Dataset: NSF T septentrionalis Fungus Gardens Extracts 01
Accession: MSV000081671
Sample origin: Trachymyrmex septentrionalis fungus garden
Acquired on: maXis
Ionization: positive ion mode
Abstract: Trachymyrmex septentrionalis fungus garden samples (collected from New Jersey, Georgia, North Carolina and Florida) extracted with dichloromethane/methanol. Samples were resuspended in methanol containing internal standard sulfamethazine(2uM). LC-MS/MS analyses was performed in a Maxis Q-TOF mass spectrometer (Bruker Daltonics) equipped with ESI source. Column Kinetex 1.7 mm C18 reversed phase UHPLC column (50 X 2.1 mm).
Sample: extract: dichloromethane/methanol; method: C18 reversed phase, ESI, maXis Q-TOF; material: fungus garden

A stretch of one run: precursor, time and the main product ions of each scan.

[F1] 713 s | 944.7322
944.7297 [100]
942.7049 [37]
942.5137 [26]
941.6993 [42]
941.5371 [16]
939.7411 [12]
929.6980 [13]
929.6177 [14]
898.5482 [17]
846.6616 [11]
837.5394 [15]
829.5934 [16]
818.5640 [12]
780.5412 [13]
750.5493 [12]
686.4722 [11]
668.2779 [16]
621.2783 [14]
607.2808 [12]
598.5392 [17]
559.3836 [14]
423.3218 [11]
399.2931 [13]
386.3237 [16]
380.2276 [11]
300.2865 [21]
251.1608 [16]
207.0992 [12]

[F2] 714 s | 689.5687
689.5698 [100]
687.6241 [6]
687.5314 [7]
687.4743 [3]
687.1544 [5]
687.1233 [6]
686.6177 [6]
686.4344 [11]
646.4896 [4]
632.5818 [4]
631.4511 [3]
629.5458 [5]
629.0664 [3]
593.3726 [3]
585.5672 [3]
581.5011 [3]
576.5212 [4]
575.5182 [4]
532.3777 [5]
434.3336 [10]
433.3274 [27]
390.3699 [4]
336.3560 [4]
282.2723 [3]
279.1507 [3]
269.1898 [4]
268.2004 [3]
255.1480 [4]

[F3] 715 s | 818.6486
818.6508 [100]
816.8765 [3]
816.5670 [2]
816.4560 [3]
816.0370 [3]
815.6063 [2]
815.5685 [3]
815.4381 [4]
763.5970 [2]
761.5947 [3]
759.4551 [3]
751.6658 [12]
750.6523 [15]
707.5293 [11]
706.5233 [22]
663.5529 [4]
662.5225 [8]
660.5165 [3]
594.4037 [6]
540.3613 [3]
530.4025 [2]
464.2636 [2]
420.2669 [2]
418.2562 [6]
376.2513 [4]
334.1305 [3]
306.1292 [4]
216.1495 [3]

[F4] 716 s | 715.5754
715.5823 [100]
713.6320 [13]
713.5811 [15]
713.4852 [8]
713.4048 [16]
712.5533 [10]
712.3862 [10]
649.4628 [8]
647.4902 [15]
621.4895 [8]
575.4976 [10]
546.5568 [7]
503.4822 [7]
489.3946 [7]
445.3408 [9]
439.2416 [7]
434.3436 [8]
389.2537 [10]
377.1848 [7]
359.0414 [9]
317.2467 [17]
315.2335 [11]
305.2433 [8]
305.1320 [7]
285.2483 [10]
277.2174 [15]
258.1980 [12]
198.1815 [11]

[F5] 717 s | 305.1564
305.1591 [100]
303.3118 [18]
303.1465 [5]
258.8814 [11]
249.1030 [9]
205.1606 [16]
203.8714 [23]
176.1161 [12]

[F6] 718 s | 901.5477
901.5522 [100]
897.7594 [8]
885.5454 [11]
884.5362 [15]
883.5308 [47]
873.6372 [7]
852.5138 [7]
844.5331 [7]
842.6434 [11]
842.5899 [7]
841.6188 [7]
823.5169 [8]
776.6241 [7]
626.2680 [9]
625.2735 [16]
624.2559 [13]
592.2555 [15]
591.2655 [57]
576.2727 [9]
559.3344 [7]
559.2287 [16]
476.2614 [10]
399.0734 [7]
343.1780 [10]
339.2384 [7]
313.2218 [9]
309.3083 [9]
213.1445 [7]

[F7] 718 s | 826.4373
826.4380 [100]
824.6602 [8]
822.7445 [7]
822.6813 [7]
793.6701 [6]
772.7078 [5]
769.6263 [10]
769.5599 [6]
768.4831 [6]
761.6047 [19]
706.6379 [14]
699.5591 [7]
688.6169 [8]
666.5245 [6]
657.4874 [7]
575.4932 [8]
545.4189 [6]
535.2657 [6]
511.3260 [6]
464.3164 [7]
454.2363 [6]
450.3647 [6]
431.3854 [8]
381.3419 [8]
351.2193 [5]
346.2082 [6]
331.2188 [5]
267.0879 [12]

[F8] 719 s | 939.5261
939.5220 [41]
937.7003 [37]
935.7621 [15]
935.6630 [22]
836.5099 [25]
835.5289 [34]
815.5455 [17]
814.5238 [47]
813.5284 [100]
786.6023 [16]
785.5866 [14]
662.2222 [13]
661.2449 [34]
629.2164 [18]
625.2180 [18]
617.2313 [31]
601.2047 [18]
585.2145 [21]
581.2714 [13]
574.2336 [13]
573.2112 [24]
557.2225 [40]
536.2274 [18]
535.2374 [29]
530.2314 [25]
529.2169 [18]
513.2246 [21]
217.1212 [17]

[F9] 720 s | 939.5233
939.5342 [29]
937.7514 [26]
937.6964 [21]
937.6066 [32]
936.7363 [35]
936.6467 [31]
935.7065 [28]
935.6651 [18]
881.5217 [29]
835.5081 [39]
814.5317 [61]
813.5325 [100]
662.2209 [28]
661.2278 [31]
617.2419 [24]
589.4678 [18]
589.2327 [23]
585.2093 [43]
574.2039 [35]
573.2446 [28]
573.2110 [19]
557.2171 [20]
539.2227 [22]
536.2344 [33]
535.2319 [42]
513.2222 [42]
406.2538 [21]
383.2954 [22]

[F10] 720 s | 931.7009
931.6967 [56]
929.6899 [58]
928.6811 [100]
927.7377 [14]
913.7642 [8]
886.6661 [16]
885.6489 [17]
873.6600 [10]
871.6562 [12]
868.6573 [13]
847.6885 [9]
846.6699 [11]
845.6346 [12]
844.6331 [9]
807.6218 [10]
806.5930 [16]
805.6239 [26]
805.5922 [24]
599.5016 [10]
458.2225 [9]
455.2530 [13]
426.2163 [9]
398.2704 [9]
379.2370 [9]
357.0639 [8]
348.1377 [11]
289.1534 [11]
272.2484 [9]

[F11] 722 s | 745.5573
745.5566 [100]
743.5815 [8]
743.4918 [2]
743.4512 [1]
742.4475 [1]
687.6259 [1]
676.5853 [2]
635.4426 [2]
634.4359 [8]
633.4343 [22]
633.3553 [1]
615.4592 [2]
551.5101 [3]
522.3140 [2]
521.3048 [8]
503.2877 [2]
394.3116 [2]
361.0341 [2]
353.1968 [1]
338.1680 [2]
335.2182 [2]
316.2773 [2]
249.1413 [2]
241.0596 [2]
239.0595 [5]
228.1977 [2]
195.0489 [2]
195.0036 [8]

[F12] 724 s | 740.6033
739.0013 [10]
738.4163 [9]
737.5721 [10]
736.6002 [16]
720.5491 [8]
600.4971 [18]
599.4990 [9]
597.4792 [11]
591.3295 [11]
577.5145 [10]
576.5049 [19]
575.5203 [20]
552.4977 [9]
551.5026 [27]
418.2246 [14]
406.3939 [8]
394.2619 [9]
377.3364 [10]
359.9614 [9]
337.2938 [12]
263.1670 [12]
258.0577 [13]
257.0798 [9]
242.0833 [10]
239.0522 [100]
221.2383 [9]
221.0443 [55]
195.0684 [16]

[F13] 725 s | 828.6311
828.6325 [94]
826.8167 [4]
826.5552 [5]
826.4389 [100]
767.4739 [6]
717.5134 [6]
716.5040 [4]
616.6277 [3]
576.4253 [3]
575.4337 [10]
482.3429 [4]
481.3422 [3]
480.3825 [3]
480.3287 [12]
392.2859 [5]
391.2843 [20]
369.2148 [4]
322.2000 [3]
322.1258 [5]
279.1342 [5]
254.1405 [4]
207.1363 [4]

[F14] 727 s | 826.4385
826.4384 [100]
823.6507 [4]
768.4791 [5]
767.4788 [6]
763.4905 [7]
739.4286 [3]
717.4983 [3]
710.6791 [4]
698.3503 [3]
605.4897 [3]
575.4532 [5]
551.4933 [4]
499.3500 [3]
491.3625 [6]
452.3363 [5]
391.2773 [25]
379.2675 [4]
361.1986 [3]
349.2264 [3]
326.9035 [4]
310.3183 [5]
286.2506 [4]
279.0954 [5]
278.1334 [4]
263.2563 [4]
244.1167 [6]
239.2316 [4]
216.9870 [4]

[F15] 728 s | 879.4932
879.4930 [100]
877.7582 [3]
877.5679 [2]
877.5077 [8]
875.6821 [2]
862.4729 [4]
845.5535 [3]
808.4827 [4]
768.4885 [3]
741.4421 [4]
597.4819 [3]
583.2545 [3]
576.5091 [3]
575.4861 [4]
523.0853 [2]
521.2133 [3]
484.2745 [2]
478.8392 [2]
461.2033 [4]
306.9741 [2]
305.0051 [3]
287.9892 [4]
287.0489 [2]
286.9908 [58]
284.9650 [4]
283.0213 [5]
258.9980 [2]
216.9186 [2]

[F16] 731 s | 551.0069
545.9661 [100]
541.9875 [94]
509.9672 [77]
507.8580 [82]
504.8800 [48]
489.7813 [83]
469.4832 [56]
454.9712 [58]
451.4774 [77]
442.9735 [56]
441.4649 [99]
433.9420 [51]
423.4565 [70]
415.9880 [64]
413.1116 [52]
405.9767 [97]
397.9699 [56]
385.3494 [52]
377.4550 [73]
376.4565 [82]
367.4491 [83]
341.9574 [91]
332.8630 [63]
286.1045 [63]
269.0640 [75]
247.9835 [63]
193.0555 [66]
170.0809 [59]

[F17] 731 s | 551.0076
549.2996 [70]
542.3123 [78]
523.9528 [69]
521.8441 [72]
510.9710 [68]
507.8908 [61]
484.9667 [56]
454.4667 [67]
453.9417 [52]
452.4660 [54]
451.4614 [71]
450.3033 [82]
433.9486 [83]
416.9769 [53]
415.9791 [77]
411.9393 [80]
407.9816 [69]
407.4791 [73]
406.9704 [82]
402.0172 [57]
398.4654 [100]
397.9877 [72]
395.9851 [62]
395.9540 [61]
385.4613 [58]
289.8465 [54]
266.9741 [58]
184.1139 [76]

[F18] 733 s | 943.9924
943.9872 [100]
906.2028 [5]
899.0098 [4]
880.9326 [4]
830.6750 [4]
798.5560 [5]
744.2539 [5]
684.6360 [5]
683.6483 [8]
682.6371 [26]
676.9428 [4]
668.0008 [4]
659.7908 [5]
646.8166 [4]
646.6168 [4]
600.6783 [4]
575.5195 [4]
545.9211 [4]
515.7195 [4]
509.2469 [6]
487.8009 [5]
370.8324 [4]
340.2835 [4]
336.1659 [6]
279.1762 [5]
265.2517 [4]
247.0966 [4]
238.9096 [4]

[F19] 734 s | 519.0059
511.1310 [31]
498.4890 [28]
491.1123 [32]
486.3364 [25]
481.9427 [31]
480.4774 [48]
479.4795 [36]
451.4812 [24]
448.9930 [24]
442.4920 [64]
433.4823 [36]
424.9938 [55]
424.4745 [100]
410.2809 [28]
404.4930 [62]
395.9877 [23]
395.4817 [64]
377.4668 [43]
361.7677 [27]
343.3242 [34]
342.8952 [24]
321.9266 [24]
312.9709 [27]
289.0284 [26]
265.0119 [25]
230.8880 [26]
214.9196 [48]
176.8928 [26]

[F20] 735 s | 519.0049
516.5242 [38]
498.9941 [31]
498.4999 [24]
496.2595 [22]
471.0006 [25]
453.9461 [32]
451.4898 [74]
442.6647 [42]
442.4792 [57]
437.0074 [37]
433.4798 [92]
423.4722 [22]
406.4862 [24]
404.4793 [30]
395.4854 [100]
385.9803 [28]
378.9699 [26]
362.8951 [27]
361.9696 [23]
356.7959 [22]
339.9755 [42]
339.3018 [24]
330.9736 [25]
321.9253 [26]
306.8641 [29]
305.9989 [22]
289.1042 [25]
284.1835 [23]

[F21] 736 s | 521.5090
509.9034 [33]
507.5103 [29]
503.7520 [23]
498.5194 [23]
489.9965 [26]
489.4932 [24]
480.4879 [57]
463.0705 [22]
455.4104 [20]
454.7477 [29]
451.4911 [58]
442.4806 [90]
433.4831 [33]
428.7522 [29]
424.4728 [100]
424.4276 [20]
416.7244 [25]
404.4910 [31]
395.3781 [22]
375.0547 [26]
336.8688 [21]
334.8436 [24]
333.7518 [24]
329.7808 [25]
318.9372 [26]
302.9591 [21]
239.0502 [24]
214.9073 [26]

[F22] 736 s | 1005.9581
1005.9695 [100]
995.9496 [10]
988.0002 [12]
969.1423 [12]
944.9969 [25]
944.5391 [10]
944.0009 [79]
939.4714 [13]
922.0063 [20]
904.8967 [11]
824.6068 [11]
801.6831 [12]
782.7532 [9]
779.2828 [17]
723.1227 [10]
709.8344 [10]
642.2524 [12]
615.1733 [13]
593.4545 [11]
584.8922 [15]
576.2219 [15]
575.5104 [17]
526.6693 [10]
509.7007 [11]
461.1785 [9]
399.1043 [9]
280.9984 [12]
240.9100 [11]

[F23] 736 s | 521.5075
518.3085 [13]
509.9211 [14]
480.4767 [26]
467.2826 [17]
454.9417 [15]
453.9548 [22]
452.9449 [16]
451.4953 [19]
448.7542 [18]
442.4821 [19]
433.4816 [56]
432.4754 [12]
425.7986 [13]
424.4761 [100]
421.9851 [14]
411.7155 [17]
408.0858 [16]
395.9813 [24]
395.4843 [89]
386.4771 [42]
368.9660 [18]
362.8994 [13]
330.9716 [12]
250.9377 [14]
241.8975 [20]
232.9953 [18]
219.8992 [13]
214.9174 [33]

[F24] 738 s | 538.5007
530.6976 [27]
516.5079 [35]
507.5018 [32]
494.1154 [34]
475.1223 [31]
464.7193 [22]
457.7487 [22]
451.5235 [29]
449.1795 [33]
442.4853 [100]
441.4956 [27]
433.4867 [43]
424.4748 [32]
395.4782 [47]
380.0120 [25]
376.4633 [21]
371.7855 [32]
370.9802 [21]
369.7958 [45]
364.2056 [22]
358.8053 [20]
324.8733 [20]
302.9615 [33]
295.0030 [35]
254.9236 [28]
218.9059 [28]
214.9164 [27]
181.9068 [37]

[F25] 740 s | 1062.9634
1057.9580 [16]
1040.9492 [11]
1039.9426 [100]
1037.9071 [11]
1027.9651 [11]
1022.9492 [15]
1021.9337 [53]
1019.9214 [14]
995.9570 [52]
978.9570 [8]
977.9375 [42]
975.9786 [9]
969.2154 [16]
930.4338 [8]
923.4717 [8]
922.0134 [12]
918.9810 [8]
895.5880 [13]
882.0003 [16]
855.4877 [9]
835.1699 [10]
810.9588 [9]
805.5855 [11]
739.9617 [8]
400.1187 [8]
346.8983 [8]
315.2220 [11]
210.9682 [11]

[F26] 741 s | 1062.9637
1057.9626 [18]
1041.9542 [9]
1040.9561 [41]
1040.0400 [8]
1039.9414 [100]
1038.9467 [8]
1037.9473 [11]
1022.9371 [23]
1022.0250 [15]
1021.9357 [52]
1019.9543 [11]
1010.7785 [13]
1005.9821 [13]
995.9705 [29]
978.9579 [16]
977.9467 [45]
923.0173 [9]
922.0113 [13]
915.9498 [8]
882.0164 [15]
850.9679 [8]
827.9677 [10]
791.9874 [9]
789.9731 [9]
672.7410 [9]
500.6887 [10]
268.9030 [8]
230.8875 [8]

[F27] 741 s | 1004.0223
944.9985 [19]
943.9922 [100]
943.5891 [8]
923.0320 [11]
922.0126 [22]
917.4684 [8]
884.4280 [12]
876.9166 [10]
851.4785 [8]
845.4374 [8]
830.5239 [8]
821.6249 [9]
809.9297 [10]
802.5193 [8]
789.5205 [7]
755.0090 [8]
731.0275 [11]
722.4989 [9]
653.6311 [7]
618.9835 [7]
547.5253 [11]
508.9133 [9]
506.8573 [11]
483.1286 [11]
471.9539 [7]
332.8533 [8]
305.8947 [8]
262.9297 [9]

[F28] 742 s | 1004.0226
995.9208 [5]
966.0197 [8]
945.0065 [17]
943.9874 [100]
933.2665 [5]
922.0162 [17]
902.0075 [5]
854.6536 [8]
844.4965 [7]
815.6954 [5]
795.6091 [6]
750.6851 [9]
741.6719 [5]
738.3014 [6]
731.5665 [6]
681.7673 [6]
620.6465 [5]
595.4468 [7]
511.1176 [5]
508.8113 [5]
507.5022 [8]
475.1172 [5]
445.1097 [5]
442.2190 [6]
352.9216 [7]
260.8937 [10]
230.8914 [5]
209.9607 [7]

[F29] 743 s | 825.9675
825.9676 [100]
823.0136 [5]
822.0031 [12]
803.4031 [3]
775.1556 [5]
735.6273 [3]
714.6219 [3]
712.5464 [6]
704.5480 [4]
702.7001 [6]
693.9374 [4]
692.6005 [3]
690.7614 [5]
618.9979 [4]
618.1532 [4]
614.1216 [6]
592.7894 [6]
590.8658 [6]
573.6763 [3]
569.0170 [3]
492.7975 [3]
474.9219 [5]
392.9195 [3]
386.7956 [3]
321.2116 [6]
319.7928 [4]
266.9108 [5]
257.8338 [5]

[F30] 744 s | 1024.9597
1011.9459 [27]
1006.9571 [8]
1005.9589 [22]
1004.9555 [20]
1003.9447 [32]
1002.9512 [21]
1001.9399 [100]
985.9359 [9]
984.9253 [23]
983.9583 [30]
983.9154 [32]
922.0130 [51]
917.8712 [13]
897.9692 [8]
826.9896 [9]
807.9352 [11]
792.5947 [8]
783.3784 [9]
770.6060 [12]
694.9028 [8]
632.6160 [10]
439.7189 [10]
405.0145 [9]
326.8945 [9]
282.8792 [8]
274.9369 [13]
246.8592 [7]
244.8583 [10]
